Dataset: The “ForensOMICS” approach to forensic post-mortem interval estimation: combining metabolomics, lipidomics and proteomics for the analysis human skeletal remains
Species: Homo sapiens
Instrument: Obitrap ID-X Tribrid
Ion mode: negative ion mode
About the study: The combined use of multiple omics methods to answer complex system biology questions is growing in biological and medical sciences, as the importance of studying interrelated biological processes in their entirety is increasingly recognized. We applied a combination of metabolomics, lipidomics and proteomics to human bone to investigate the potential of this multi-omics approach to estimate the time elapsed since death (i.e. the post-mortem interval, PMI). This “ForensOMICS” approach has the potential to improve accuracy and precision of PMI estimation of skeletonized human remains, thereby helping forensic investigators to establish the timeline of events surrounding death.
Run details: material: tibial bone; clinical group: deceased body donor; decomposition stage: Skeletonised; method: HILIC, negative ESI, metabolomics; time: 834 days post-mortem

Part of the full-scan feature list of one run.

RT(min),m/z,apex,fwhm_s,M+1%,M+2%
9.16,894.676,8.3e4,4,68,55
9.16,709.537,2.8e4,4,-,-
9.16,626.570,3.9e4,5,-,-
9.18,844.638,1.3e5,5,57,44
9.18,922.656,6.3e4,4,53,27
9.18,871.687,8.9e4,5,60,-
9.18,727.626,8.8e4,10,-,-
9.18,990.644,3.1e4,4,88,-
9.19,716.594,1.1e5,9,-,-
9.19,890.690,9.6e4,5,50,-
9.19,696.612,9.2e4,5,50,-
9.19,686.583,5.5e4,5,-,-
9.19,1036.747,4.8e4,5,69,-
9.19,911.678,3.1e4,35,-,-
9.20,860.689,1.1e5,6,30,-
9.21,896.641,9.4e4,5,42,21
9.21,670.596,4.0e4,7,62,-
9.21,670.552,3.2e4,5,-,-
9.22,1004.720,7.0e4,5,67,-
9.22,687.587,2.8e4,5,-,-
9.23,818.625,1.4e5,5,57,40
9.23,652.586,3.4e4,5,-,-
9.24,997.673,7.4e4,7,54,36
9.24,978.764,5.6e4,17,-,-
9.24,794.611,4.2e4,7,-,-
9.24,964.628,3.9e4,5,-,-
9.24,757.545,3.0e4,14,-,-
9.24,770.794,2.9e4,17,-,-
9.24,1011.685,2.8e4,7,-,-
9.25,640.622,5.2e4,6,40,-
9.25,944.621,3.0e4,10,-,-
9.26,787.664,7.6e4,5,47,-
9.26,673.648,5.4e4,5,38,-
9.26,901.657,3.4e4,5,-,-
9.26,734.583,3.3e4,6,-,-
9.27,717.597,1.6e5,6,46,15
9.27,768.594,1.6e5,6,51,-
9.27,977.761,1.1e5,14,-,-
9.27,828.594,3.5e4,14,-,-
9.27,841.472,3.3e4,35,-,-
9.27,848.810,2.9e4,15,-,-
9.28,1002.761,9.7e4,9,54,-
9.28,731.613,9.4e4,7,38,-
9.28,654.601,9.3e4,5,-,-
9.28,814.584,7.5e4,5,63,-
9.28,739.618,5.6e4,4,-,-
9.28,674.489,3.8e4,5,-,-
9.28,979.764,2.8e4,10,-,-
9.28,753.633,2.8e4,10,-,-
9.28,992.637,2.7e4,24,-,-
9.29,677.582,6.2e4,5,52,-
9.29,672.491,3.2e4,5,-,-
9.29,556.877,2.9e4,14,-,-
9.30,756.580,3.3e4,7,-,-
9.31,782.610,8.9e4,7,50,42
9.31,729.612,8.7e4,6,61,-
9.31,874.610,8.3e4,43,-,-
9.31,668.617,6.5e4,8,43,-
9.31,726.521,4.8e4,4,34,-
9.31,655.604,3.7e4,4,-,-
9.32,824.615,2.9e4,12,-,-
9.34,550.858,2.8e4,12,-,-
9.34,904.706,1.4e5,5,53,19
9.34,732.574,1.4e5,5,68,-
9.34,981.647,6.2e4,5,62,-
9.34,840.470,6.1e4,52,-,-
9.34,650.570,5.8e4,4,-,-
9.34,724.522,4.0e4,5,-,-
9.34,946.649,3.2e4,6,-,-
9.34,1049.633,3.1e4,5,-,-
9.34,720.568,3.0e4,15,-,-
9.34,773.377,2.9e4,16,-,-
9.36,975.627,4.3e4,5,45,-
9.36,703.596,4.2e4,4,-,-
9.36,934.708,3.5e4,5,-,-
9.37,842.564,3.2e4,52,-,-
9.37,1116.811,2.8e4,2,-,-
9.37,767.576,3.0e4,5,-,-
9.37,795.630,2.9e4,3,-,-
9.38,780.562,1.1e5,10,-,-
9.38,658.556,6.1e4,6,51,-
9.38,1010.564,4.4e4,5,50,-
9.38,841.618,4.2e4,4,-,-
9.38,782.567,3.4e4,19,-,-
9.38,794.555,3.1e4,7,-,-
9.39,783.644,1.6e5,4,43,27
9.39,668.581,1.3e5,4,-,-
9.39,948.593,8.6e4,4,66,33
9.39,890.690,5.3e4,5,52,-
9.39,811.614,3.8e4,3,-,-
9.39,757.613,3.7e4,3,-,-
9.39,810.611,3.6e4,6,-,-
9.40,802.590,1.5e5,5,51,-
9.40,942.576,6.3e4,6,53,-
9.40,870.578,5.9e4,5,56,49
9.40,1016.580,3.7e4,4,-,-
9.40,838.642,3.6e4,3,-,-
9.41,788.660,3.2e4,4,-,-
9.42,741.622,7.3e4,4,63,-
9.42,1011.686,5.0e4,7,79,-
9.42,881.661,3.5e4,7,-,-
9.43,731.594,5.8e4,4,-,-
9.43,572.429,3.2e4,8,-,-
9.43,642.834,3.1e4,15,-,-
9.44,687.663,4.9e4,5,60,-
9.46,842.618,3.2e4,11,-,-
9.46,732.598,3.0e4,4,-,-
9.47,796.627,4.4e4,4,-,-
9.47,682.631,2.8e4,5,-,-
9.48,841.564,6.3e4,40,-,-
9.48,792.607,4.9e4,22,-,-
9.48,667.605,4.0e4,7,-,-
9.48,630.808,3.0e4,27,-,-
9.49,452.311,3.8e4,21,-,-
9.50,740.638,1.1e5,6,59,-
9.50,730.610,9.2e4,6,-,-
9.50,783.517,4.0e4,7,-,-
9.51,630.557,1.5e5,6,46,30
9.51,808.624,9.9e4,49,-,-
9.51,1008.708,8.2e4,5,59,42
9.51,778.615,7.0e4,4,36,-
9.51,824.607,6.8e4,5,-,-
9.51,874.695,5.2e4,6,64,-
9.51,527.288,3.8e4,6,-,-
9.51,1154.711,3.5e4,4,76,-
9.51,771.651,3.3e4,8,-,-
9.51,656.573,3.3e4,9,-,-
9.51,607.324,3.1e4,92,-,-
9.51,440.284,2.9e4,114,-,-
9.51,1061.759,1.2e5,5,67,29
9.52,1086.725,1.5e5,5,49,20
9.52,1016.775,1.2e5,4,60,-
9.52,657.576,7.0e4,6,47,-
9.52,830.535,6.3e4,29,-,-
9.52,545.313,3.5e4,59,-,-
9.52,798.424,3.5e4,17,-,-
9.53,752.599,6.0e4,4,39,-
9.53,770.648,5.8e4,8,-,-
9.53,760.618,5.4e4,9,-,-
9.53,799.591,5.1e4,8,-,-
9.53,765.454,3.2e4,60,-,-
9.54,708.612,1.3e5,5,56,-
9.54,832.641,5.7e4,6,-,-
9.54,682.508,5.5e4,49,-,-
9.54,848.809,2.8e4,6,-,-
9.55,637.586,1.5e5,5,35,-
9.55,670.573,1.4e5,5,47,-
9.55,698.583,7.6e4,5,-,-
9.55,627.558,7.6e4,5,47,29
9.55,699.587,5.6e4,10,-,-
9.55,693.620,4.0e4,6,-,-
9.55,855.557,3.3e4,25,-,-
9.56,792.578,6.1e4,4,-,-
9.58,885.702,6.8e4,5,57,-
9.58,918.721,6.1e4,6,-,-
9.59,672.568,1.0e5,6,51,-
9.59,782.610,6.7e4,4,47,-
9.59,761.596,4.1e4,7,-,-
9.59,794.611,4.0e4,5,-,-
9.59,694.589,3.6e4,8,-,-
9.59,723.362,3.5e4,5,-,-
9.59,904.705,3.5e4,6,-,-
9.60,731.613,5.3e4,10,-,-
9.60,767.570,4.3e4,9,-,-
9.60,668.613,3.0e4,5,-,-
9.61,680.580,1.6e5,5,43,-
9.61,670.552,6.6e4,2,-,-
9.61,578.528,3.7e4,5,-,-
9.62,720.570,7.4e4,5,-,-
9.62,743.615,3.2e4,5,-,-
9.63,917.646,9.0e4,5,55,37
9.64,693.537,9.3e4,121,-,-
9.64,799.663,8.2e4,6,59,-
9.64,1125.618,6.7e4,5,72,-
9.64,1053.620,5.1e4,5,48,-
9.64,630.558,2.9e4,4,-,-
9.64,747.428,2.8e4,22,-,-
9.65,849.659,1.6e5,5,62,51
9.65,730.525,1.6e5,4,60,20
9.65,989.645,1.5e5,6,62,-
9.65,1063.648,1.1e5,6,61,18
9.65,1057.632,1.0e5,5,82,27
9.65,810.641,8.0e4,5,54,-
9.65,985.633,7.4e4,5,55,41
9.65,1131.636,5.2e4,5,62,28
9.65,1193.605,4.6e4,5,59,-
9.65,856.631,3.5e4,5,54,-
9.65,876.678,3.2e4,7,-,-
9.65,883.599,3.2e4,14,-,-
9.65,793.653,3.1e4,5,55,-
9.66,680.609,7.8e4,6,27,-
9.66,872.679,7.3e4,5,52,-
9.66,746.589,5.4e4,6,71,-
9.66,671.575,5.0e4,4,-,-
9.66,696.647,3.4e4,6,53,-
9.66,1041.652,3.3e4,4,-,-
9.67,973.663,5.7e4,8,82,-
9.67,704.619,3.0e4,6,-,-
9.68,840.563,8.1e4,117,-,-
9.68,979.766,3.0e4,20,-,-
